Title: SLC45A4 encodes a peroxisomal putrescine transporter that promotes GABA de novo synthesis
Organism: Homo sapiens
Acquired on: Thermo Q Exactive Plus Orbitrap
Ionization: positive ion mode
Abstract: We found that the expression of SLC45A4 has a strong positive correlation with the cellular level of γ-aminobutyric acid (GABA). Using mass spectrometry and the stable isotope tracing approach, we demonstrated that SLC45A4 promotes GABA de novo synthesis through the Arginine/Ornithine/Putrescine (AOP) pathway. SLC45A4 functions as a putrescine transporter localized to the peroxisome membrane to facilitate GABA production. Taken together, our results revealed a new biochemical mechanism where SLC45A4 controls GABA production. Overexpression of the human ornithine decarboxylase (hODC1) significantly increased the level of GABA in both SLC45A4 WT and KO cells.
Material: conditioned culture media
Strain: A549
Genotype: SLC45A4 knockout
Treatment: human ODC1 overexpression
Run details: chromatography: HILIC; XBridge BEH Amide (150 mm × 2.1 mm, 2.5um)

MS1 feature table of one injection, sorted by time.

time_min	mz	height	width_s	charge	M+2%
15.76	365.106	4.7e4	3	-	-
15.76	168.066	4.5e4	16	-	-
15.76	171.113	4.1e4	13	-	-
15.76	164.092	9.8e4	129	-	-
15.76	134.118	5.4e4	121	-	-
15.76	211.096	4.9e4	4	-	-
15.76	113.054	4.2e4	13	-	-
15.76	179.128	4.2e4	9	-	-
15.76	173.092	3.9e4	9	-	-
15.76	115.095	3.8e4	2	-	-
15.77	342.212	7.4e4	160	-	-
15.77	119.086	6.9e4	5	-	-
15.77	208.118	6.5e4	184	-	-
15.77	204.123	5.6e4	146	-	-
15.77	266.160	5.1e4	99	-	-
15.77	176.092	4.8e4	88	-	-
15.77	98.072	4.0e4	11	-	-
15.77	178.107	9.1e4	381	-	-
15.78	148.060	6.4e4	67	-	-
15.78	146.092	5.4e4	48	-	-
15.78	201.123	4.9e4	59	-	-
15.78	161.092	4.6e4	18	-	-
15.78	261.131	3.8e4	3	-	-
15.79	113.035	8.9e4	91	-	-
15.79	180.087	6.7e4	93	-	-
15.79	132.066	5.9e4	119	-	-
15.79	114.067	5.5e4	150	-	-
15.79	112.040	5.5e4	115	-	-
15.79	174.113	1.2e5	173	-	-
15.80	178.072	3.8e4	7	-	-
15.80	143.056	1.1e5	71	-	-
15.80	199.046	6.3e4	92	-	-
15.80	187.144	4.5e4	29	-	-
15.80	133.061	3.8e4	5	-	-
15.81	222.062	9.7e4	38	-	-
15.81	113.046	9.7e4	102	-	-
15.81	142.086	5.9e4	164	-	-
15.81	280.175	4.8e4	14	-	-
15.81	183.077	3.9e4	2	-	-
15.81	224.186	3.9e4	4	-	-
15.82	123.085	8.7e4	149	-	-
15.82	132.077	8.0e4	132	-	-
15.82	150.091	4.6e4	4	-	-
15.82	190.107	4.3e4	34	-	-
15.82	173.081	3.8e4	4	-	-
15.83	141.041	1.2e5	26	-	-
15.83	130.050	1.0e5	89	-	-
15.83	240.925	5.7e4	34	-	-
15.83	365.106	4.4e4	12	-	-
15.83	446.260	4.0e4	6	-	-
15.83	221.139	9.2e4	507	-	-
15.83	249.073	8.0e4	69	-	-
15.83	202.144	7.0e4	171	-	-
15.83	189.123	4.8e4	17	-	-
15.83	564.359	4.4e4	22	-	-
15.83	216.160	4.3e4	4	-	-
15.84	322.186	1.6e5	103	-	-
15.84	476.307	1.2e5	354	-	-
15.84	219.123	9.4e4	185	-	-
15.84	262.907	8.5e4	48	-	-
15.84	175.108	7.0e4	147	-	-
15.84	265.177	3.9e4	6	-	-
15.84	246.170	3.8e4	9	-	-
15.84	141.113	8.1e4	163	-	-
15.84	266.123	4.7e4	37	-	-
15.84	606.369	3.9e4	5	-	-
15.85	231.084	3.8e4	3	-	-
15.86	120.066	1.3e5	75	-	-
15.86	99.045	7.9e4	168	-	-
15.86	145.061	7.5e4	80	-	-
15.86	188.092	6.2e4	163	-	-
15.86	117.030	5.7e4	64	-	-
15.86	162.112	4.8e4	55	-	-
15.86	414.270	4.2e4	10	-	-
15.86	242.175	1.1e5	192	-	-
15.86	172.097	8.4e4	175	-	-
15.86	110.072	6.5e4	65	-	-
15.86	159.113	5.4e4	269	-	-
15.86	433.284	4.6e4	14	-	-
15.86	182.139	4.4e4	13	-	-
15.86	268.175	4.2e4	14	-	-
15.87	182.081	5.4e4	86	-	-
15.87	206.102	4.6e4	16	-	-
15.87	212.128	4.5e4	18	-	-
15.87	123.117	3.9e4	13	-	-
15.87	170.137	3.8e4	3	-	-
15.87	147.076	1.5e5	72	-	-
15.87	222.170	4.0e4	6	-	-
15.87	128.107	3.8e4	3	-	-
15.88	173.081	4.4e4	2	-	-
15.89	158.056	5.0e4	58	-	-
15.89	153.103	4.3e4	10	-	-
15.89	236.149	3.7e4	2	-	-
15.90	176.103	8.4e4	25	-	-
15.90	85.040	7.9e4	137	-	-
15.90	98.061	7.1e4	157	-	-
15.90	159.076	6.6e4	74	-	-
15.90	269.016	4.0e4	4	-	-
15.91	228.123	7.7e4	93	-	-
15.92	184.097	5.0e4	102	-	-
15.92	209.078	4.7e4	31	-	-
15.92	302.196	4.1e4	5	-	-
15.92	181.134	4.1e4	4	-	-
15.92	86.061	1.6e5	153	-	-
15.92	503.330	3.9e4	5	-	-
15.93	106.050	6.8e4	69	-	-
15.95	205.107	4.0e4	2	-	-
15.95	181.122	3.7e4	6	-	-
15.95	125.096	3.8e4	4	-	-
15.96	213.148	3.7e4	3	-	-
15.97	141.102	4.3e4	17	-	-
15.97	400.254	3.9e4	3	-	-
15.97	305.159	1.3e5	147	-	-
15.97	184.118	7.9e4	138	-	-
15.97	227.128	7.7e4	140	-	-
15.97	205.143	6.2e4	211	-	-
15.97	238.092	5.4e4	136	-	-
15.97	181.170	5.1e4	10	-	-
15.97	327.201	4.7e4	17	-	-
15.97	173.081	4.2e4	16	-	-
15.97	354.264	4.2e4	10	-	-
15.97	126.055	3.7e4	5	-	-
15.98	156.102	7.5e4	333	-	-
15.98	344.207	6.9e4	111	-	-
15.98	185.117	6.3e4	154	-	-
15.99	183.113	3.9e4	7	-	-
16.00	205.107	4.3e4	56	-	-
16.00	206.102	4.3e4	7	-	-
16.00	153.102	3.9e4	2	-	-
16.02	345.231	8.7e4	206	-	-
16.02	278.211	4.1e4	4	-	-
16.02	197.121	9.0e4	451	-	-
16.02	198.113	5.5e4	331	-	-
16.02	100.087	4.5e4	7	-	-
16.02	250.057	4.1e4	20	-	-
16.02	206.067	4.0e4	7	-	-
16.02	261.131	3.8e4	5	-	-
16.03	143.118	4.1e4	9	-	-
16.03	186.953	3.7e4	3	-	-
16.03	84.045	4.5e4	64	-	-
16.03	128.107	4.3e4	11	-	-
16.03	724.469	3.9e4	4	-	-
16.03	255.207	3.7e4	7	-	-
16.04	195.114	8.2e4	15	-	-
16.04	446.260	4.0e4	10	-	-
16.04	171.113	3.7e4	3	-	-
16.06	155.107	5.9e4	155	-	-
16.06	150.091	4.3e4	29	-	-
16.06	222.149	4.3e4	12	-	-
16.06	241.105	4.3e4	11	-	-
16.06	130.159	4.3e4	4	-	-
16.06	201.073	3.9e4	10	-	-
16.06	326.196	3.8e4	5	-	-
16.08	182.118	1.5e5	634	-	-
16.08	131.045	1.2e5	101	-	-
16.08	158.081	5.5e4	135	-	-
16.08	216.123	4.7e4	25	-	-
16.08	218.139	4.5e4	77	-	-
16.08	354.264	3.9e4	4	-	-
16.08	473.301	3.8e4	3	-	-
16.08	451.288	3.7e4	5	-	-
16.08	209.129	7.9e4	276	-	-
16.08	194.147	4.4e4	19	-	-
16.08	183.113	4.2e4	13	-	-
16.08	336.202	4.1e4	11	-	-
16.08	280.175	3.9e4	5	-	-
16.08	222.170	3.8e4	5	-	-
16.09	302.196	4.4e4	12	-	-
16.09	181.122	4.0e4	7	-	-
16.09	230.989	4.0e4	6	-	-
16.09	200.968	4.0e4	5	-	-
16.09	150.113	4.4e4	44	-	-
16.09	174.149	4.0e4	14	-	-
16.09	194.139	3.9e4	7	-	-
16.11	606.369	4.7e4	12	-	-
16.11	182.139	4.6e4	4	-	-
16.12	197.128	4.7e4	37	-	-
16.12	181.134	3.8e4	7	-	-
16.12	341.252	8.7e4	149	-	-
16.12	371.252	5.8e4	37	-	-
16.12	213.160	4.7e4	15	-	-
16.12	240.990	4.2e4	15	-	-
16.13	282.118	5.6e4	410	-	-
16.13	437.792	4.0e4	3	-	-
16.13	203.092	3.8e4	5	-	-
16.14	211.096	7.3e4	33	-	-
16.14	202.107	5.2e4	75	-	-
16.15	166.086	1.2e5	495	-	-
16.15	207.086	4.6e4	52	-	-
16.15	130.159	3.9e4	4	-	-
16.15	186.149	3.8e4	4	-	-
16.15	96.045	1.2e5	738	-	-
16.15	724.469	4.7e4	3	-	-
16.15	200.989	4.3e4	7	-	-
16.15	241.104	4.1e4	8	-	-
16.15	143.118	3.8e4	3	-	-
16.16	123.117	4.1e4	9	-	-
16.16	125.096	3.8e4	3	-	-
16.16	214.144	8.2e4	167	-	-
16.16	300.892	7.7e4	51	-	-
16.16	220.118	6.0e4	403	-	-
16.16	503.330	5.4e4	21	-	-
16.16	223.046	4.7e4	54	-	-
16.16	281.159	4.5e4	3	-	-
16.16	365.106	4.3e4	4	-	-
16.16	278.211	4.0e4	18	-	-
16.16	171.113	4.0e4	11	-	-
16.16	100.087	3.9e4	5	-	-
16.16	243.084	3.8e4	3	-	-
16.16	252.189	3.7e4	2	-	-
16.17	216.159	4.2e4	16	-	-
16.17	206.129	4.2e4	9	-	-
16.17	100.051	4.1e4	6	-	-
16.17	259.115	4.1e4	20	-	-
16.19	256.263	4.4e4	21	-	-
16.19	272.258	4.1e4	28	-	-
16.19	280.162	1.5e5	170	-	-
16.19	240.108	3.8e4	10	-	-
16.19	200.989	3.7e4	2	-	-
16.20	227.089	4.5e4	2	-	-
16.21	302.269	5.1e4	83	-	-
16.21	207.159	4.3e4	20	-	-
16.21	327.201	4.1e4	6	-	-
16.21	183.102	1.3e5	161	-	-
16.21	151.087	5.2e4	8	-	-
16.21	141.091	4.9e4	141	-	-
16.21	154.086	4.7e4	113	-	-
16.22	181.134	4.1e4	11	-	-
16.22	255.206	4.1e4	4	-	-
16.22	239.164	3.9e4	9	-	-
16.22	451.288	5.6e4	2	-	-
16.22	336.202	4.5e4	12	-	-
16.22	246.170	4.2e4	9	-	-
16.22	268.176	4.1e4	11	-	-
16.22	206.102	4.0e4	34	-	-
16.22	183.077	3.8e4	3	-	-
16.22	200.023	3.8e4	5	-	-
16.24	233.078	3.7e4	6	-	-
16.24	160.062	4.0e4	5	-	-
16.24	126.066	4.0e4	8	-	-
16.24	281.159	3.8e4	4	-	-
16.25	114.055	5.0e4	84	-	-
16.25	414.270	4.3e4	16	-	-
16.25	198.185	4.1e4	30	-	-
16.25	267.180	1.1e5	183	-	-
16.25	399.249	5.0e4	82	-	-
16.25	227.212	4.8e4	92	-	-
16.25	103.132	4.2e4	5	-	-
16.25	190.107	4.0e4	16	-	-
16.25	280.175	4.0e4	8	-	-
16.25	187.144	4.0e4	10	-	-
16.25	230.989	3.8e4	10	-	-
16.25	240.108	3.7e4	3	-	-
16.26	211.133	4.4e4	41	-	-
16.26	325.212	3.9e4	4	-	-
16.26	120.102	3.9e4	5	-	-
16.27	88.040	8.5e4	176	-	-
16.27	171.102	6.8e4	142	-	-
16.27	606.369	4.4e4	9	-	-
16.27	222.149	3.8e4	5	-	-
16.28	166.052	3.7e4	9	-	-
16.28	197.128	4.3e4	127	-	-
16.28	87.067	4.3e4	36	-	-
16.28	121.101	4.0e4	8	-	-
16.29	276.196	4.7e4	59	-	-
16.29	247.004	3.9e4	11	-	-
16.30	395.239	4.0e4	11	-	-
16.30	150.076	6.4e4	153	-	-
16.30	200.968	3.8e4	9	-	-
16.33	100.051	4.3e4	22	-	-
16.33	206.027	4.2e4	19	-	-
16.33	227.089	3.7e4	9	-	-
16.34	404.249	7.7e4	150	-	-
16.34	280.175	4.3e4	9	-	-
16.34	100.087	3.7e4	2	-	-
16.34	142.939	4.2e4	21	-	-
16.34	401.207	4.2e4	13	-	-
16.35	360.223	1.3e5	176	-	-
16.35	372.259	5.5e4	296	-	-
16.35	141.102	4.2e4	12	-	-
16.36	301.205	1.1e5	353	-	-
16.36	112.076	6.0e4	186	-	-
16.36	371.252	5.2e4	19	-	-
16.36	207.159	4.5e4	6	-	-
16.36	216.159	3.8e4	4	-	-
16.36	437.793	3.7e4	4	-	-
16.37	173.080	4.3e4	16	-	-
16.37	302.196	4.5e4	19	-	-
16.38	111.067	4.0e4	12	-	-
16.38	183.076	4.0e4	4	-	-
16.39	98.072	4.1e4	10	-	-
16.39	246.170	4.0e4	6	-	-
16.40	271.079	1.5e5	146	-	-
16.40	185.129	6.4e4	197	-	-
16.40	240.108	3.9e4	7	-	-
16.40	415.278	1.1e5	82	-	-
16.40	520.333	8.4e4	204	-	-
16.40	606.370	4.0e4	4	-	-
16.40	186.953	4.0e4	3	-	-
16.40	354.264	3.8e4	12	-	-
16.41	195.114	7.7e4	12	-	-
16.41	151.087	4.4e4	4	-	-
16.41	134.056	4.3e4	2	-	-
16.41	206.028	4.1e4	9	-	-
16.41	120.102	3.7e4	5	-	-
16.42	184.133	6.0e4	364	-	-
16.42	429.275	4.9e4	8	-	-
16.42	256.264	4.2e4	5	-	-
16.42	255.207	3.8e4	4	-	-
16.42	182.139	3.8e4	10	-	-
16.42	173.129	3.7e4	6	-	-
16.43	261.131	3.7e4	4	-	-
16.43	168.066	4.1e4	15	-	-
16.43	376.211	4.1e4	20	-	-
16.43	100.087	4.1e4	9	-	-
16.43	228.159	3.9e4	7	-	-
16.44	170.118	1.9e5	394	-	-
16.44	153.103	3.7e4	12	-	-
16.44	213.160	4.5e4	68	-	-
16.44	206.129	4.1e4	12	-	-
16.45	433.284	4.2e4	24	-	-
16.45	142.939	3.7e4	4	-	-
16.46	103.051	5.0e4	108	-	-
16.46	211.096	7.2e4	12	-	-
16.46	278.211	4.5e4	31	-	-
16.46	414.270	4.1e4	9	-	-
16.47	144.927	3.9e4	17	-	-
16.48	126.066	4.2e4	17	-	-
16.49	125.096	3.7e4	4	-	-
16.50	211.096	6.7e4	5	-	-
16.51	123.081	9.9e4	158	-	-
16.51	110.060	8.2e4	738	-	-
16.51	153.091	6.4e4	148	-	-
16.51	151.087	4.6e4	3	-	-
16.51	124.040	4.2e4	34	-	-
16.52	103.132	4.0e4	7	-	-
16.52	240.925	3.9e4	5	-	-
16.52	214.180	4.7e4	52	-	-
16.52	224.186	4.6e4	52	-	-
16.52	186.149	4.1e4	5	-	-
16.52	268.176	3.8e4	7	-	-
16.53	212.128	4.9e4	50	-	-
16.53	503.330	4.6e4	5	-	-
16.53	123.117	5.1e4	35	-	-
16.53	230.989	3.9e4	12	-	-
16.54	216.159	4.4e4	41	-	-
16.54	414.270	4.3e4	6	-	-
16.54	139.112	4.2e4	5	-	-
16.54	194.139	3.9e4	6	-	-
16.54	227.089	3.9e4	15	-	-
16.55	186.953	4.5e4	15	-	-
16.55	336.202	4.2e4	4	-	-
16.56	222.149	4.1e4	13	-	-
16.56	195.114	7.8e4	8	-	-
16.58	126.055	3.9e4	5	-	-
16.58	214.983	4.8e4	58	-	-
16.58	143.118	4.3e4	7	-	-
16.58	401.207	4.1e4	10	-	-
16.58	207.159	4.0e4	15	-	-
16.58	100.087	3.9e4	29	-	-
16.59	234.134	1.6e5	167	-	-
16.59	196.097	7.8e4	160	-	-
16.59	210.113	6.6e4	154	-	-
16.59	142.939	4.3e4	15	-	-
16.59	433.284	4.2e4	16	-	-
16.59	281.159	4.2e4	15	-	-
16.59	236.149	3.8e4	4	-	-
16.59	228.159	3.7e4	7	-	-
16.59	210.097	1.1e5	144	-	-
16.59	173.081	4.2e4	11	-	-
16.59	162.112	4.0e4	35	-	-
16.59	163.097	3.7e4	4	-	-
16.59	186.149	3.7e4	3	-	-
16.60	169.122	4.1e4	8	-	-
16.60	266.123	4.1e4	5	-	-
16.61	211.096	5.7e4	4	-	-
16.61	216.123	4.2e4	20	-	-
16.61	167.107	6.4e4	161	-	-
16.61	429.275	4.1e4	12	-	-
16.62	194.997	3.7e4	3	-	-
16.62	125.096	3.9e4	15	-	-
16.63	259.115	4.1e4	9	-	-
16.63	139.075	4.3e4	38	-	-
16.64	246.170	4.1e4	12	-	-
16.64	173.129	4.0e4	6	-	-
16.64	117.030	3.7e4	5	-	-
16.65	115.076	8.7e4	192	-	-
16.65	451.288	5.0e4	10	-	-
16.66	97.065	6.2e4	168	-	-
16.66	166.052	4.4e4	23	-	-
16.66	200.968	4.3e4	12	-	-
16.66	211.096	6.6e4	16	-	-
16.66	141.102	4.3e4	24	-	-
16.66	183.113	4.1e4	7	-	-
16.66	121.101	4.0e4	6	-	-
16.66	245.100	4.0e4	4	-	-
16.67	111.081	7.6e4	140	-	-
16.67	255.207	4.0e4	7	-	-
16.67	103.132	3.9e4	5	-	-
16.67	190.108	3.8e4	2	-	-
